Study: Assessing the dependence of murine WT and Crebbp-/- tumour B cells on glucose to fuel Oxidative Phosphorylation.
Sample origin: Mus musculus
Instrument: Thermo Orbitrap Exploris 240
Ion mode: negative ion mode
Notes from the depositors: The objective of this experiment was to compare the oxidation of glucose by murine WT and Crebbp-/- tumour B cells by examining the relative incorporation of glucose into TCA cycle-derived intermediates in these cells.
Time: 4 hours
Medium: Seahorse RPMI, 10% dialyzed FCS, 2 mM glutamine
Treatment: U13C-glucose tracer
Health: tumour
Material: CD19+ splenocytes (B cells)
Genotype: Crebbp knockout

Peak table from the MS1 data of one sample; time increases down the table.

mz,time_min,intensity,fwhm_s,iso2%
161.994,9.06,1.8e5,11,-
177.040,9.06,6.3e4,18,-
708.061,9.06,6.2e4,7,-
324.982,9.06,6.0e4,8,-
380.990,9.06,5.9e4,8,-
103.004,9.06,5.3e4,33,-
347.040,9.06,4.5e4,6,-
142.016,9.06,4.4e4,7,-
160.025,9.06,4.1e4,10,-
849.080,9.06,3.7e4,6,-
429.077,9.06,3.6e4,9,-
730.044,9.06,3.5e4,7,-
444.032,9.08,4.9e5,7,-
340.998,9.08,3.0e5,7,-
492.119,9.08,1.7e5,8,-
585.051,9.08,1.7e5,7,-
466.014,9.08,1.4e5,8,-
141.015,9.08,1.3e5,9,-
704.088,9.08,1.2e5,5,-
563.069,9.08,1.1e5,6,-
633.138,9.08,1.1e5,7,-
219.978,9.08,1.0e5,10,-
726.071,9.08,9.1e4,5,-
444.020,9.08,8.0e4,7,-
774.157,9.08,6.4e4,6,-
320.075,9.08,5.6e4,8,-
307.080,9.08,5.2e4,10,-
567.042,9.08,4.8e4,8,-
867.090,9.08,4.7e4,4,-
352.057,9.08,3.9e4,8,-
140.008,9.08,3.8e4,8,-
140.015,9.08,3.1e4,6,-
422.050,9.09,1.7e5,7,-
303.001,9.09,1.3e5,8,-
318.978,9.09,1.3e5,8,-
313.977,9.09,9.9e4,9,-
607.033,9.09,9.5e4,7,-
459.997,9.09,9.2e4,7,-
464.006,9.09,7.0e4,7,-
481.979,9.09,6.0e4,8,-
